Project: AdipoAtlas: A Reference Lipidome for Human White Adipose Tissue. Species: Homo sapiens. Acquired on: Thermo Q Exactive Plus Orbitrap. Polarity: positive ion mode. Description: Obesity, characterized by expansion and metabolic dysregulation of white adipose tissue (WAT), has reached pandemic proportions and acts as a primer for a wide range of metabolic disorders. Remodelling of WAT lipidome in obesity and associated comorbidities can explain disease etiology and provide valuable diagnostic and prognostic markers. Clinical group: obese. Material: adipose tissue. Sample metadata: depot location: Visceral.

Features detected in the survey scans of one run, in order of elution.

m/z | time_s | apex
214.095 | 426 | 3.9e5
184.145 | 426 | 5.9e5
173.079 | 428 | 2.3e5
162.969 | 428 | 4.8e5
159.970 | 429 | 2.1e6
214.085 | 429 | 6.3e5
170.129 | 429 | 4.6e5
542.808 | 429 | 2.2e5
214.085 | 429 | 5.7e5
153.064 | 429 | 2.1e5
540.832 | 430 | 9.9e5
232.120 | 430 | 4.3e5
198.951 | 430 | 4.2e5
553.339 | 430 | 2.6e5
158.154 | 431 | 7.5e5
165.051 | 432 | 2.0e6
342.212 | 433 | 1.3e6
341.119 | 433 | 1.3e6
678.471 | 433 | 2.3e5
335.110 | 433 | 6.9e5
519.321 | 433 | 2.7e5
335.102 | 433 | 2.5e5
159.030 | 434 | 3.0e5
808.020 | 434 | 2.6e5
177.055 | 435 | 5.5e5
544.358 | 435 | 2.9e5
189.074 | 435 | 2.9e5
233.915 | 436 | 3.2e5
199.039 | 436 | 1.5e6
158.154 | 436 | 7.3e5
807.519 | 436 | 3.3e5
235.913 | 438 | 2.8e5
315.964 | 439 | 2.8e5
175.985 | 440 | 1.5e6
338.968 | 440 | 1.9e5
159.970 | 440 | 2.0e6
540.331 | 440 | 2.0e6
427.328 | 440 | 2.8e5
212.074 | 441 | 1.4e6
650.440 | 441 | 5.9e5
165.051 | 443 | 1.9e6
787.669 | 443 | 7.4e5
573.708 | 444 | 3.8e5
789.685 | 446 | 1.0e6
204.134 | 446 | 4.2e5
817.716 | 446 | 3.4e5
199.189 | 446 | 9.0e5
214.085 | 447 | 6.0e5
761.653 | 447 | 8.1e5
223.097 | 447 | 3.4e5
153.114 | 447 | 2.6e5
214.085 | 448 | 6.1e5
162.969 | 448 | 5.1e5
839.701 | 448 | 4.4e5
731.606 | 448 | 3.7e5
184.073 | 448 | 3.0e5
533.341 | 448 | 1.9e5
755.604 | 449 | 3.9e5
496.304 | 449 | 3.3e5
837.682 | 449 | 3.2e5
849.682 | 449 | 2.9e5
851.641 | 449 | 8.7e5
841.716 | 449 | 6.1e5
849.625 | 449 | 5.9e5
199.039 | 450 | 1.0e6
840.703 | 450 | 2.8e5
733.622 | 450 | 2.2e6
214.095 | 450 | 5.2e5
825.685 | 450 | 4.0e5
434.298 | 450 | 2.7e5
835.160 | 450 | 2.1e5
159.970 | 451 | 1.7e6
425.311 | 451 | 1.3e6
212.074 | 451 | 1.3e6
828.703 | 451 | 9.4e5
427.322 | 451 | 3.7e5
830.033 | 451 | 2.2e5
831.652 | 452 | 2.3e5
417.323 | 452 | 2.2e5
435.807 | 452 | 2.6e5
436.303 | 453 | 1.9e5
419.311 | 453 | 3.6e5
426.319 | 454 | 2.3e6
827.700 | 454 | 1.8e6
435.306 | 454 | 6.2e5
822.654 | 454 | 4.0e5
833.159 | 454 | 2.9e5
418.331 | 454 | 2.9e5
798.656 | 454 | 4.0e5
559.367 | 454 | 2.7e5
159.970 | 455 | 1.5e6
214.085 | 455 | 4.7e5
719.606 | 455 | 3.0e5
821.650 | 455 | 6.5e5
808.638 | 456 | 9.9e5
412.304 | 456 | 8.9e5
797.653 | 456 | 7.8e5
372.272 | 456 | 3.3e5
559.033 | 456 | 3.0e5
818.641 | 456 | 2.1e5
